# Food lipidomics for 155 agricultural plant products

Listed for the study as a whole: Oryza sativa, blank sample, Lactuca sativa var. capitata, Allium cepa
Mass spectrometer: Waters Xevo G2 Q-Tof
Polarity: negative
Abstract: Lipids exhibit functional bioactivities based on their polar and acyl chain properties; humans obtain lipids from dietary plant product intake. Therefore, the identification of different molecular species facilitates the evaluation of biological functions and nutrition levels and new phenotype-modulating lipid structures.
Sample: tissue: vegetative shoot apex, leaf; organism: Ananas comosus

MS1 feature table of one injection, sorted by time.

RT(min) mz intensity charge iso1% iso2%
10.87 124.055 3.0e2 - - -
10.87 133.015 3.9e2 - - -
10.87 142.882 3.6e2 - - -
10.88 485.290 3.6e2 - - -
10.88 146.875 2.7e2 - - -
10.88 134.893 2.5e2 - - -
10.89 219.844 4.2e2 - - -
10.89 167.879 2.0e2 - - -
10.89 320.715 5.5e2 - - -
10.89 199.806 3.4e2 - - -
10.90 123.051 4.5e2 - - -
10.90 137.028 2.1e2 - - -
10.90 221.835 2.0e2 - - -
10.90 101.933 2.3e2 - - -
10.91 695.459 6.8e2 - - -
10.91 428.631 2.1e2 - - -
10.91 699.509 2.8e2 - - -
10.92 322.714 7.8e2 - - -
10.92 133.010 4.5e2 - - -
10.92 319.232 3.4e2 - - -
10.92 699.493 3.4e2 - - -
10.92 106.040 3.0e2 - - -
10.92 187.939 2.1e2 - - -
10.93 671.464 7.9e2 1 34 -
10.93 324.716 3.2e2 - - -
10.94 123.057 4.8e2 - - -
10.94 257.815 2.6e2 - - -
10.94 300.207 3.9e2 - - -
10.95 144.880 6.1e2 - - -
10.95 255.826 4.6e2 - - -
10.95 219.845 4.1e2 - - -
10.95 697.489 3.8e2 - - -
10.95 101.935 3.4e2 - - -
10.95 134.040 2.1e2 - - -
10.96 187.942 2.0e2 - - -
10.96 127.051 2.0e2 - - -
10.96 182.837 2.3e2 - - -
10.97 195.812 5.2e2 - - -
10.97 320.714 4.5e2 - - -
10.97 257.822 2.9e2 - - -
10.97 197.810 4.2e2 - - -
10.97 672.457 2.7e2 - - -
10.97 199.806 2.3e2 - - -
10.97 134.036 2.0e2 - - -
10.97 344.190 1.9e2 - - -
10.97 299.205 7.2e2 - - -
10.97 669.456 3.1e2 - - -
10.98 299.201 8.7e2 - - -
10.98 201.949 3.0e2 - - -
10.98 146.880 2.6e2 - - -
10.99 318.722 1.9e2 - - -
10.99 219.843 5.2e2 - - -
11.00 697.476 6.4e2 - - -
11.00 197.807 5.6e2 - - -
11.00 187.940 3.4e2 - - -
11.01 673.485 6.8e2 - - -
11.02 322.716 6.2e2 - - -
11.02 300.205 4.8e2 - - -
11.02 318.711 2.6e2 - - -
11.02 121.039 3.4e2 - - -
11.02 672.469 3.1e2 - - -
11.03 101.933 3.8e2 - - -
11.03 138.016 2.8e2 - - -
11.03 324.711 2.1e2 - - -
11.03 144.925 2.1e2 - - -
11.03 697.489 5.5e2 - - -
11.03 120.054 4.4e2 - - -
11.04 182.839 2.7e2 - - -
11.04 127.054 2.4e2 - - -
11.04 299.199 7.4e2 - - -
11.04 106.040 3.2e2 - - -
11.04 324.714 3.1e2 - - -
11.04 758.459 2.7e2 - - -
11.04 699.497 2.3e2 - - -
11.05 199.802 4.2e2 - - -
11.05 319.226 2.0e2 - - -
11.06 101.929 2.9e2 - - -
11.07 123.055 2.3e2 - - -
11.07 133.015 5.8e2 - - -
11.07 299.203 7.9e2 - - -
11.07 157.931 3.0e2 - - -
11.07 221.844 2.3e2 - - -
11.08 101.933 2.2e2 - - -
11.08 318.716 2.0e2 - - -
11.09 144.887 3.9e2 - - -
11.09 146.963 5.4e2 - - -
11.09 142.880 2.7e2 - - -
11.10 695.476 5.2e2 - - -
11.10 669.448 2.6e2 - - -
11.10 671.462 6.6e2 1 65 -
11.10 697.488 3.2e2 - - -
11.11 673.479 5.2e2 - - -
11.11 121.040 3.0e2 - - -
11.12 430.629 2.4e2 - - -
11.13 324.714 2.4e2 - - -
11.13 758.468 1.9e2 - - -
11.14 672.463 2.4e2 - - -
11.15 286.755 2.1e2 - - -
11.15 137.025 2.2e2 - - -
11.16 697.475 6.5e2 - - -
11.16 148.052 1.9e2 - - -
11.17 322.714 4.8e2 - - -
11.17 133.012 3.5e2 - - -
11.17 324.714 3.3e2 - - -
11.17 144.880 5.3e2 - - -
11.17 136.052 4.0e2 - - -
11.17 695.466 5.7e2 - - -
11.17 187.939 5.4e2 - - -
11.18 672.476 6.2e2 - - -
11.18 320.715 5.9e2 - - -
11.18 146.967 3.9e2 - - -
11.18 191.018 2.2e2 - - -
11.19 124.048 3.7e2 - - -
11.20 299.202 8.0e2 - - -
11.20 697.483 3.7e2 - - -
11.20 699.495 3.5e2 - - -
11.20 187.943 2.1e2 - - -
11.21 159.978 4.3e2 - - -
11.21 225.077 2.7e2 - - -
11.21 182.840 2.1e2 - - -
11.21 109.036 6.2e2 - - -
11.22 221.843 3.5e2 - - -
11.23 101.935 4.8e2 - - -
11.23 121.038 3.4e2 - - -
11.23 320.717 6.3e2 - - -
11.23 133.015 5.0e2 - - -
11.23 322.714 4.9e2 - - -
11.23 696.470 2.3e2 - - -
11.23 123.056 1.9e2 - - -
11.24 674.475 2.3e2 - - -
11.24 699.492 2.8e2 - - -
11.25 146.964 3.7e2 - - -
11.25 199.806 2.4e2 - - -
11.25 134.890 2.9e2 - - -
11.25 162.891 1.9e2 - - -
11.25 672.466 3.3e2 - - -
11.26 130.040 4.5e2 - - -
11.26 182.837 2.4e2 - - -
11.27 300.208 4.2e2 - - -
11.27 673.477 3.1e2 - - -
11.27 110.038 2.8e2 - - -
11.27 142.879 2.4e2 - - -
11.28 123.056 4.2e2 - - -
11.28 324.710 1.9e2 - - -
11.28 195.806 3.6e2 - - -
11.28 286.753 3.5e2 - - -
11.29 142.884 3.0e2 - - -
11.30 673.469 4.0e2 - - -
11.31 101.933 3.0e2 - - -
11.31 195.810 6.4e2 - - -
11.31 135.056 2.1e2 - - -
11.32 320.715 5.1e2 - - -
11.32 344.184 2.2e2 - - -
11.32 124.048 2.0e2 - - -
11.32 159.976 3.8e2 - - -
11.33 133.011 4.3e2 - - -
11.33 191.022 3.0e2 - - -
11.33 115.002 4.4e2 - - -
11.33 148.056 3.5e2 - - -
11.33 123.054 1.9e2 - - -
11.33 670.461 4.9e2 - - -
11.34 299.199 8.3e2 - - -
11.34 671.468 7.9e2 - - -
11.34 695.469 4.2e2 - - -
11.35 698.483 1.9e2 - - -
11.35 299.204 6.2e2 - - -
11.35 257.824 4.5e2 - - -
11.37 133.015 4.6e2 - - -
11.37 699.495 3.9e2 - - -
11.37 697.481 3.7e2 - - -
11.37 146.966 3.4e2 - - -
11.37 300.204 2.4e2 - - -
11.37 159.982 2.4e2 - - -
11.38 231.933 2.2e2 - - -
11.38 124.050 2.0e2 - - -
11.39 197.811 6.5e2 - - -
11.39 221.839 5.2e2 - - -
11.40 123.057 2.0e2 - - -
11.40 219.846 5.1e2 - - -
11.40 320.717 4.8e2 - - -
11.40 133.012 4.2e2 - - -
11.40 102.933 3.0e2 - - -
11.40 485.281 3.0e2 - - -
11.40 783.593 2.0e2 - - -
11.41 142.880 7.1e2 - - -
11.41 756.442 3.9e2 - - -
11.41 697.489 4.7e2 - - -
11.41 199.806 2.2e2 - - -
11.42 195.809 4.1e2 - - -
11.42 191.023 2.3e2 - - -
11.42 187.938 2.3e2 - - -
11.42 123.053 2.2e2 - - -
11.42 180.858 2.6e2 - - -
11.42 261.898 2.5e2 - - -
11.43 159.979 5.0e2 - - -
11.43 133.014 4.4e2 - - -
11.43 115.001 2.9e2 - - -
11.43 674.483 2.2e2 - - -
11.43 257.818 2.3e2 - - -
11.43 146.962 5.0e2 - - -
